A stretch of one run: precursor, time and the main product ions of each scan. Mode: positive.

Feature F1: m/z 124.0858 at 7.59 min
<pre>
124.0863 = 100
</pre>

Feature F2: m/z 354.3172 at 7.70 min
<pre>
148.0804 = 4;
229.2011 = 12;
230.1174 = 16;
230.1373 = 13;
254.1407 = 12;
329.2902 = 9;
331.2983 = 58;
332.2743 = 9;
332.3070 = 65;
349.3227 = 20;
349.3586 = 7;
354.3145 = 100
</pre>

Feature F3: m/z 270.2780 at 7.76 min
<pre>
111.0763 = 11;
270.2776 = 100
</pre>

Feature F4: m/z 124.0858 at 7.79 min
<pre>
123.0808 = 11;
124.0835 = 100
</pre>

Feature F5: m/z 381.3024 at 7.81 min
<pre>
213.1533 = 79;
333.0293 = 100;
341.2437 = 33
</pre>

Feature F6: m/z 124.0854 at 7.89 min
<pre>
123.0908 = 9;
124.0339 = 8;
124.0860 = 100;
124.1932 = 3;
124.3229 = 7
</pre>

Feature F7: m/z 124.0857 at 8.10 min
<pre>
82.3082 = 5;
124.0855 = 100
</pre>

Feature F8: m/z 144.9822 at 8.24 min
<pre>
121.9656 = 100;
144.9804 = 25
</pre>

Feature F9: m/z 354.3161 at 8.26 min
<pre>
113.0317 = 5;
113.0785 = 25;
184.8855 = 16;
230.1420 = 21;
231.1508 = 10;
313.2870 = 25;
330.3297 = 6;
331.3080 = 100;
332.2993 = 13;
334.3511 = 6;
354.3142 = 70
</pre>

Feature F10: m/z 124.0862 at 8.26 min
<pre>
123.0923 = 5;
124.0866 = 100
</pre>

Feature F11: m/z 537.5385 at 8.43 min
<pre>
147.0472 = 11;
158.0971 = 5;
182.8932 = 6;
250.9601 = 11;
281.2955 = 20;
282.2798 = 100;
283.2781 = 29;
299.3082 = 30;
300.3050 = 12;
310.3067 = 8;
382.1969 = 16;
495.3115 = 46;
496.2943 = 10;
496.3204 = 7;
497.2909 = 5;
514.3157 = 6;
537.5416 = 78
</pre>

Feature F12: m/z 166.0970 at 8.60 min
<pre>
124.0829 = 5;
166.0958 = 100
</pre>

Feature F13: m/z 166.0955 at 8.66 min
<pre>
83.0579 = 9;
124.0885 = 18;
125.0690 = 15;
166.0941 = 100
</pre>

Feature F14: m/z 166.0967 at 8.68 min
<pre>
124.0727 = 22;
166.0941 = 100
</pre>

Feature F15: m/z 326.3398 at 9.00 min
<pre>
240.8520 = 11;
256.2593 = 7;
262.8920 = 10;
267.2052 = 17;
324.1664 = 9;
326.3369 = 100
</pre>

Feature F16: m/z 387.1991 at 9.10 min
<pre>
190.8919 = 6;
285.9079 = 8;
320.9964 = 9;
336.2685 = 12;
339.3516 = 6;
341.2016 = 23;
342.1817 = 29;
385.2588 = 52;
387.1964 = 100
</pre>

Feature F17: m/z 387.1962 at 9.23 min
<pre>
251.1279 = 17;
271.9348 = 21;
339.3477 = 5;
363.9778 = 11;
385.2142 = 6;
385.2446 = 30;
385.2882 = 24;
387.2004 = 100
</pre>

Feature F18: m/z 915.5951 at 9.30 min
<pre>
99.0839 = 4;
131.0385 = 4;
189.0692 = 3;
189.1185 = 5;
194.9982 = 3;
235.0850 = 4;
235.2460 = 2;
239.1566 = 3;
251.1230 = 3;
255.1325 = 2;
279.0219 = 4;
300.2668 = 3;
327.2879 = 3;
347.0851 = 10;
348.0957 = 3;
405.0204 = 2;
405.1373 = 7;
406.0905 = 4;
406.1616 = 2;
408.8676 = 3;
421.7168 = 2;
457.2705 = 2;
645.3505 = 18;
646.2587 = 3;
646.3035 = 2;
646.3455 = 7;
647.3531 = 4;
648.3099 = 3;
673.3863 = 13;
674.3142 = 3;
674.3790 = 7;
675.3663 = 3;
737.4773 = 3;
789.9952 = 4;
912.7601 = 3;
915.6004 = 100
</pre>

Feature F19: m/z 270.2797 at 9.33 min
<pre>
181.0862 = 6;
270.2784 = 100
</pre>

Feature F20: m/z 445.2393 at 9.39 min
<pre>
107.9669 = 38;
167.0432 = 11;
191.0663 = 13;
202.9623 = 17;
248.8351 = 30;
287.0127 = 21;
335.1200 = 16;
399.1924 = 11;
443.2747 = 26;
443.3379 = 23;
445.2423 = 100
</pre>

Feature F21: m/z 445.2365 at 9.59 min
<pre>
96.9255 = 100;
166.8586 = 15;
359.0242 = 36;
399.2202 = 31;
443.3327 = 92;
443.4848 = 25
</pre>

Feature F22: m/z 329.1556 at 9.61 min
<pre>
125.0669 = 12;
129.0901 = 16;
197.1809 = 15;
258.8781 = 12;
281.8877 = 16;
284.8111 = 5;
294.1304 = 15;
303.9066 = 4;
329.1534 = 100
</pre>

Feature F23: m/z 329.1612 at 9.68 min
<pre>
128.0647 = 77;
207.0960 = 44;
269.9077 = 45;
270.2801 = 100;
271.2314 = 39;
282.2986 = 35;
284.1517 = 28;
327.1382 = 52;
327.2524 = 51
</pre>

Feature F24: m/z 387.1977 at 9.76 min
<pre>
205.1156 = 66;
385.1855 = 51;
385.2433 = 100
</pre>

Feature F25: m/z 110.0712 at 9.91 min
<pre>
110.0725 = 100;
110.1819 = 3;
110.2648 = 4
</pre>

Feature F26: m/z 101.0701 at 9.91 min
<pre>
100.1105 = 13;
101.0136 = 4;
101.0247 = 3;
101.0706 = 100
</pre>

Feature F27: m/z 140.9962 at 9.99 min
<pre>
82.0259 = 100;
88.9300 = 70;
100.9699 = 55;
106.9247 = 82;
106.9423 = 69;
115.9648 = 62;
116.9728 = 85;
125.9612 = 66;
131.9771 = 59
</pre>

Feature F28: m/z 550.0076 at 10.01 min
<pre>
113.9641 = 16;
115.9584 = 64;
119.9584 = 16;
133.9683 = 43;
151.9438 = 15;
151.9784 = 44;
208.9591 = 17;
215.9303 = 16;
216.9418 = 16;
228.9052 = 24;
229.9273 = 41;
237.9633 = 21;
247.9265 = 62;
250.9112 = 36;
277.9378 = 24;
322.7803 = 15;
339.9413 = 20;
342.9181 = 21;
344.8745 = 16;
370.9759 = 16;
381.8956 = 16;
386.4697 = 16;
431.9305 = 16;
435.9604 = 16;
453.9376 = 31;
473.9347 = 15;
507.8784 = 15;
508.9821 = 19;
509.4912 = 25;
518.0016 = 16;
520.0000 = 23;
526.9937 = 100;
527.5027 = 23;
527.9993 = 33;
545.9688 = 23;
546.6665 = 21
</pre>

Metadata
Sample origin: Staphylococcus aureus
Instrument: maXis
Run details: material: bacterial isolate extract; extract: ethyl acetate/methanol 50/50, SPE Oasis HLB; clinical group: atopic dermatitis
Project: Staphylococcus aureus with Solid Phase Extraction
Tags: metabolomics, LC-MS
